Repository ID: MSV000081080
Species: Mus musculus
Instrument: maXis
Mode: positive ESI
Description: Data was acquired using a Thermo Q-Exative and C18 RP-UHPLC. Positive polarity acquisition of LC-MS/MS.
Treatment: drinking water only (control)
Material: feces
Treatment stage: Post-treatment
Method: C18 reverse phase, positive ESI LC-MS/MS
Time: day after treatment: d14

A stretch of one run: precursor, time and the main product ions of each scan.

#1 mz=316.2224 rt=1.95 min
277.1300 ... 999
259.1179 ... 512
231.0766 ... 499
284.1135 ... 292
302.1229 ... 288
202.0971 ... 153
233.1385 ... 147
173.1286 ... 136
134.0598 ... 126
140.0801 ... 119

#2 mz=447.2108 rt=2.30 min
177.0545 ... 999
145.0286 ... 386
178.0577 ... 152
311.0903 ... 94
117.0319 ... 79
216.0980 ... 77
175.0372 ... 71
251.1421 ... 70
173.1282 ... 68
201.0591 ... 68

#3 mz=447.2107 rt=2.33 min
177.0545 ... 999
145.0280 ... 460
178.0570 ... 226
149.0592 ... 156
146.0293 ... 100
86.0977 ... 88
311.0888 ... 84
175.0413 ... 65
130.0472 ... 61
117.0321 ... 60

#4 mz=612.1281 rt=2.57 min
421.0697 ... 999
266.0338 ... 692
248.0222 ... 520
230.0117 ... 393
439.0804 ... 228
422.0729 ... 212
267.0388 ... 105
284.0460 ... 100
249.0258 ... 89
440.0802 ... 79

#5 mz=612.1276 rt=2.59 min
421.0701 ... 999
266.0341 ... 977
248.0226 ... 763
230.0122 ... 427
439.0834 ... 308
422.0771 ... 284
284.0413 ... 193
249.0233 ... 125
146.0641 ... 118
138.0552 ... 110

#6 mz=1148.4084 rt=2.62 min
834.3124 ... 999
407.1663 ... 636
980.3693 ... 542
199.1077 ... 458
553.2189 ... 458
589.2258 ... 400
330.1529 ... 359
729.2866 ... 285
835.3152 ... 281
168.0666 ... 232

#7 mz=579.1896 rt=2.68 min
293.0141 ... 999
311.1469 ... 280
294.0182 ... 248
313.1612 ... 217
309.1701 ... 214
271.0309 ... 195
311.0277 ... 161
356.1597 ... 161
130.0480 ... 157
239.1145 ... 155

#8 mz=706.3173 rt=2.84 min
300.1333 ... 999
706.3198 ... 951
428.1881 ... 743
272.1398 ... 421
331.1377 ... 399
279.1342 ... 369
301.1407 ... 274
116.0690 ... 271
495.2947 ... 267
313.1293 ... 264

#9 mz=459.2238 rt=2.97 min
459.2240 ... 999
225.0896 ... 458
441.2132 ... 414
187.1433 ... 409
248.0231 ... 350
169.1330 ... 289
253.0808 ... 283
267.1040 ... 265
265.0813 ... 252
120.0804 ... 250

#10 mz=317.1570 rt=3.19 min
245.1356 ... 999
317.1561 ... 885
175.0891 ... 220
145.0290 ... 183
202.0993 ... 176
156.0983 ... 147
107.0534 ... 140
185.1072 ... 139
273.0948 ... 128
121.1002 ... 125

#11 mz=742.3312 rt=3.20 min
232.0749 ... 999
245.1275 ... 932
476.1947 ... 716
217.1340 ... 650
358.2100 ... 477
329.1261 ... 447
529.2596 ... 394
561.2783 ... 382
589.2764 ... 335
227.1037 ... 277

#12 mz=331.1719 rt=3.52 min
259.1516 ... 999
331.1719 ... 687
260.1534 ... 126
116.0689 ... 44
165.0928 ... 41
179.0427 ... 38
173.1345 ... 36
206.1136 ... 36
329.1973 ... 35
312.1752 ... 34

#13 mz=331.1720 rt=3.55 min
259.1504 ... 999
331.1714 ... 500
260.1560 ... 95
145.0985 ... 87
147.1154 ... 68
227.1776 ... 66
107.0476 ... 56
273.1664 ... 56
294.0480 ... 47
149.0583 ... 47

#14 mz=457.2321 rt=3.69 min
206.1177 ... 999
309.1796 ... 404
126.0915 ... 335
144.1006 ... 328
180.1025 ... 221
292.1529 ... 220
107.0487 ... 156
207.1214 ... 153
291.1696 ... 113
149.0588 ... 87

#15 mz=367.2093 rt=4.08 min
367.2072 ... 999
107.0853 ... 398
145.1020 ... 361
147.0851 ... 280
157.0993 ... 260
159.1171 ... 254
365.1930 ... 250
187.1119 ... 231
171.0824 ... 229
217.0844 ... 225

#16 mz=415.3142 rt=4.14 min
177.0178 ... 999
257.1887 ... 827
240.1564 ... 652
120.0805 ... 548
319.2283 ... 503
253.1647 ... 488
151.0690 ... 482
119.0847 ... 477
122.0656 ... 472
243.1394 ... 462

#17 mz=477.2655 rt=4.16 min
477.2655 ... 999
405.2445 ... 776
406.2489 ... 250
407.2484 ... 62
166.0882 ... 48
120.0808 ... 47
187.1439 ... 45
180.1000 ... 39
351.1821 ... 38
188.1270 ... 36

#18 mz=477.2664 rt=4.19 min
477.2682 ... 999
405.2458 ... 589
406.2462 ... 186
475.2774 ... 82
147.1151 ... 76
116.0692 ... 58
187.1430 ... 57
180.1002 ... 52
351.1853 ... 50
370.1877 ... 50

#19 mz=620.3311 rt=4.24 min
540.0051 ... 999
477.9876 ... 346
206.1176 ... 334
558.0154 ... 310
393.9698 ... 251
475.9929 ... 240
455.9862 ... 204
277.1892 ... 173
413.9750 ... 169
454.2693 ... 161

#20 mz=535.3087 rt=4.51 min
535.3077 ... 999
463.2863 ... 508
464.2917 ... 148
255.1134 ... 62
465.2889 ... 42
405.2504 ... 36
209.1089 ... 35
145.0989 ... 33
533.3345 ... 29
533.3830 ... 28

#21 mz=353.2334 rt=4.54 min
353.2288 ... 999
119.0846 ... 241
95.0841 ... 232
173.1318 ... 188
199.1486 ... 182
159.1134 ... 181
351.2080 ... 166
117.0703 ... 155
183.1165 ... 152
109.1009 ... 150

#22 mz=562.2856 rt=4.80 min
428.2964 ... 999
429.2983 ... 578
337.2523 ... 516
213.1635 ... 277
174.0961 ... 254
446.3031 ... 252
225.1615 ... 221
491.2776 ... 195
430.2986 ... 194
319.2434 ... 190

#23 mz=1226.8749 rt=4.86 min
373.2737 ... 999
355.2629 ... 699
374.2765 ... 230
356.2657 ... 171
391.2833 ... 167
337.2513 ... 55
817.5801 ... 45
392.2865 ... 39
375.2795 ... 36
409.2924 ... 32

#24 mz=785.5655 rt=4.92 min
379.2951 ... 999
361.2846 ... 718
380.2978 ... 236
362.2867 ... 155
344.2575 ... 73
290.2110 ... 33
273.1845 ... 27
381.3016 ... 25
345.2609 ... 25
363.2904 ... 21

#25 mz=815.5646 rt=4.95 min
353.2472 ... 999
355.2625 ... 763
371.2576 ... 600
373.2728 ... 466
389.2680 ... 440
354.2496 ... 265
335.2363 ... 254
356.2650 ... 172
271.1688 ... 165
372.2606 ... 155

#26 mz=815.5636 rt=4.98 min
371.2575 ... 999
355.2625 ... 790
353.2466 ... 676
373.2723 ... 500
389.2675 ... 466
407.2779 ... 270
372.2604 ... 214
356.2658 ... 198
335.2365 ... 164
374.2758 ... 152

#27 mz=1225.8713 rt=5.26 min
373.2745 ... 999
355.2633 ... 408
374.2769 ... 236
817.5812 ... 213
356.2661 ... 103
818.5841 ... 101
391.2837 ... 57
799.5701 ... 52
375.2792 ... 27
800.5718 ... 27

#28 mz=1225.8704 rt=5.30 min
373.2726 ... 999
355.2618 ... 477
374.2759 ... 289
405.1674 ... 237
356.2654 ... 183
817.5806 ... 167
818.5837 ... 142
391.2840 ... 119
406.1673 ... 76
814.4602 ... 66

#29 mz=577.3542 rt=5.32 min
577.3549 ... 999
505.3334 ... 437
506.3363 ... 121
289.1901 ... 46
507.3398 ... 18
317.1879 ... 16
263.1382 ... 16
176.1055 ... 16
245.1664 ... 14
290.1917 ... 9

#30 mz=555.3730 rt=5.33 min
131.0700 ... 999
455.3118 ... 434
166.0853 ... 137
103.0741 ... 131
132.0729 ... 99
117.0913 ... 84
456.3155 ... 84
337.2501 ... 81
473.3209 ... 69
277.0902 ... 65
